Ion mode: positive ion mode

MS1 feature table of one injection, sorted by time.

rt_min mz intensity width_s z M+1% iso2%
4.71 128.961 1.4e1 16 - - -
4.73 1170.598 9.1e0 8 - - -
4.74 124.971 1.0e1 6 - - -
4.76 139.998 2.7e1 13 - - -
4.76 497.279 2.0e1 6 - - -
4.76 187.937 1.5e1 13 - - -
4.78 130.975 1.5e1 12 - - -
4.78 153.973 1.1e1 10 - - -
4.80 125.972 1.9e1 11 - - -
4.80 126.975 1.0e1 5 - - -
4.81 153.134 1.4e1 5 - - -
4.83 159.980 9.1e0 9 - - -
4.83 110.985 7.1e0 6 - - -
4.85 102.514 9.1e0 9 - - -
4.86 128.958 1.6e1 17 - - -
4.86 117.940 1.1e1 14 - - -
4.86 108.522 9.1e0 13 - - -
4.88 281.076 1.3e1 13 - - -
4.88 112.964 1.0e1 8 - - -
4.90 453.262 2.6e1 5 - - -
4.90 130.972 1.9e1 9 - - -
4.91 109.975 1.3e1 13 - - -
4.91 519.240 7.1e0 5 - - -
4.93 439.060 2.1e1 5 - - -
4.93 147.052 1.9e1 6 - - -
4.93 363.089 1.7e1 6 - - -
4.93 224.079 1.2e1 7 - - -
4.95 100.964 1.6e1 18 - - -
4.95 297.098 1.5e1 10 - - -
4.95 626.221 1.0e1 11 - - -
4.95 223.078 8.5e0 12 - - -
4.95 183.938 7.1e0 13 - - -
4.97 267.912 1.5e1 11 - - -
4.97 126.971 1.3e1 7 - - -
4.98 108.521 8.1e0 17 - - -
5.00 143.002 1.7e1 15 - - -
5.02 741.275 1.5e1 9 - - -
5.03 114.974 1.6e1 10 - - -
5.05 209.166 2.6e1 3 - - -
5.05 124.966 1.0e1 11 - - -
5.07 114.980 2.1e1 7 - - -
5.08 116.981 1.3e1 7 - - -
5.08 185.941 1.0e1 5 - - -
5.10 287.075 1.3e1 8 - - -
5.12 231.060 1.0e1 9 - - -
5.14 153.138 1.9e1 5 - - -
5.14 449.128 1.9e1 9 - - -
5.14 331.149 1.4e1 8 - - -
5.15 130.974 2.5e1 6 - - -
5.15 179.000 1.8e1 10 - - -
5.17 185.995 1.5e1 7 - - -
5.17 100.965 1.4e1 6 - - -
5.17 181.940 1.0e1 8 - - -
5.19 611.208 1.2e1 14 - - -
5.20 182.974 2.2e1 31 - - -
5.20 110.985 7.7e0 4 - - -
5.22 272.895 9.1e0 11 - - -
5.22 281.071 8.7e0 8 - - -
5.22 149.997 4.2e0 10 - - -
5.24 652.306 1.2e1 5 - - -
5.25 1147.494 2.6e1 6 - - -
5.25 111.027 2.6e1 10 - - -
5.25 135.979 2.3e1 30 - - -
5.25 119.967 1.7e1 42 - - -
5.27 114.971 1.5e1 7 - - -
5.27 124.969 1.2e1 27 - - -
5.27 193.055 1.0e1 13 - - -
5.27 128.038 6.1e0 8 - - -
5.29 102.514 1.3e1 22 - - -
5.31 184.934 1.5e1 8 - - -
5.31 112.966 1.5e1 9 - - -
5.31 153.968 1.4e1 27 - - -
5.31 147.959 1.2e1 13 - - -
5.32 128.960 2.1e1 21 - - -
5.34 100.964 1.4e1 10 - - -
5.34 110.983 1.1e1 6 - - -
5.34 443.112 1.1e1 6 - - -
5.34 520.199 5.1e0 5 - - -
5.36 207.076 2.0e1 8 - - -
5.36 179.078 1.7e1 9 - - -
5.36 153.136 1.5e1 5 - - -
5.36 305.001 1.2e1 12 - - -
5.37 107.093 1.3e1 7 - - -
5.37 181.935 1.0e1 12 - - -
5.39 159.976 1.1e1 9 - - -
5.39 185.994 1.0e1 8 - - -
5.39 118.969 1.0e1 10 - - -
5.39 267.918 9.4e0 6 - - -
5.41 665.317 1.4e1 13 - - -
5.41 108.522 1.2e1 12 - - -
5.41 103.972 9.1e0 7 - - -
5.42 313.918 7.1e0 9 - - -
5.44 112.024 1.5e1 24 - - -
5.44 126.977 1.3e1 16 - - -
5.44 298.101 7.1e0 8 - - -
5.46 121.110 1.8e1 5 - - -
5.49 187.938 1.9e1 29 - - -
5.49 156.979 1.2e1 16 - - -
5.49 124.963 8.8e0 11 - - -
5.51 143.000 1.9e1 15 - - -
5.51 185.939 1.7e1 8 - - -
5.51 439.783 4.1e0 8 - - -
5.53 391.304 9.0e0 5 - - -
5.53 146.967 6.1e0 7 - - -
5.54 125.976 2.6e1 11 - - -
5.54 130.976 2.2e1 29 - - -
5.54 143.003 1.9e1 7 - - -
5.54 223.078 1.3e1 10 - - -
5.56 825.372 1.2e1 9 - - -
5.56 144.977 8.9e0 14 - - -
5.58 267.912 1.4e1 6 - - -
5.58 153.972 1.2e1 8 - - -
5.58 183.937 8.0e0 14 - - -
5.59 153.135 1.1e1 10 - - -
5.61 721.331 1.9e1 10 - - -
5.61 184.936 1.7e1 23 - - -
5.61 112.962 1.3e1 6 - - -
5.61 300.873 1.1e1 8 - - -
5.61 298.878 1.0e1 14 - - -
5.61 653.288 6.1e0 10 - - -
5.65 114.975 2.6e1 19 - - -
5.65 147.945 1.5e1 10 - - -
5.65 155.009 9.3e0 9 - - -
5.65 118.968 9.1e0 5 - - -
5.68 128.960 1.9e1 8 - - -
5.68 223.070 1.2e1 6 - - -
5.70 100.967 1.4e1 8 - - -
5.70 124.969 1.4e1 16 - - -
5.71 179.003 1.7e1 34 - - -
5.75 119.963 1.7e1 6 - - -
5.75 609.221 1.0e1 7 - - -
5.75 151.119 9.1e0 5 - - -
5.76 649.313 2.5e1 7 - - -
5.76 181.935 1.2e1 4 - - -
5.76 189.936 1.0e1 9 - - -
5.76 109.107 9.1e0 6 - - -
5.78 128.962 2.1e1 65 - - -
5.78 103.971 7.1e0 7 - - -
5.80 554.182 2.3e1 7 - - -
5.80 304.870 1.0e1 7 - - -
5.82 130.970 2.5e1 8 - - -
5.82 297.100 2.2e1 21 - - -
5.82 135.982 1.7e1 7 - - -
5.82 585.106 9.1e0 9 - - -
5.83 139.998 2.7e1 7 - - -
5.85 108.523 1.1e1 17 - - -
5.85 313.927 1.1e1 10 - - -
5.85 302.871 9.9e0 11 - - -
5.85 391.296 7.1e0 8 - - -
5.85 269.879 7.1e0 6 - - -
5.87 391.307 1.1e1 11 - - -
5.88 323.015 2.3e1 7 - - -
5.88 262.984 1.9e1 6 - - -
5.88 133.110 1.6e1 6 - - -
5.88 298.879 1.3e1 10 - - -
5.88 364.030 8.1e0 6 - - -
5.90 108.969 2.1e1 79 - - -
5.90 143.001 1.6e1 16 - - -
5.90 109.978 1.3e1 14 - - -
5.90 117.937 1.0e1 8 - - -
5.90 126.980 9.1e0 7 - - -
5.90 155.013 7.1e0 6 - - -
5.90 224.004 7.1e0 13 - - -
5.92 297.105 2.0e1 8 - - -
5.92 109.974 1.3e1 6 - - -
5.92 253.874 6.1e0 8 - - -
5.93 185.992 9.1e0 9 - - -
5.93 633.294 6.1e0 7 - - -
5.95 100.967 2.1e1 17 - - -
5.95 243.899 1.3e1 6 - - -
5.95 183.940 9.1e0 12 - - -
5.97 753.338 1.9e1 6 - - -
5.97 719.314 1.0e1 5 - - -
5.99 733.323 1.4e1 4 - - -
5.99 128.040 8.1e0 10 - - -
6.00 119.969 1.8e1 3 - - -
6.00 126.975 1.4e1 12 - - -
6.00 631.297 1.2e1 6 - - -
6.00 124.963 8.7e0 8 - - -
6.02 142.998 2.0e1 18 - - -
6.04 103.970 7.1e0 9 - - -
6.05 179.000 2.0e1 17 - - -
6.07 182.974 2.5e1 41 - - -
6.07 153.141 1.4e1 16 - - -
6.09 305.000 2.2e1 6 - - -
6.09 107.093 2.0e1 9 - - -
6.09 185.997 1.2e1 9 - - -
6.09 611.207 8.0e0 13 - - -
6.09 634.324 8.0e0 7 - - -
6.09 479.136 7.1e0 4 - - -
6.10 102.513 1.4e1 16 - - -
6.10 238.071 1.3e1 10 - - -
6.10 121.965 6.1e0 9 - - -
6.12 238.914 7.1e0 6 - - -
6.14 267.915 1.2e1 10 - - -
6.14 147.963 1.1e1 11 - - -
6.14 131.983 4.1e0 8 - - -
6.14 202.438 3.0e0 7 - - -
6.16 185.936 2.1e1 24 - - -
6.16 281.070 1.5e1 8 - - -
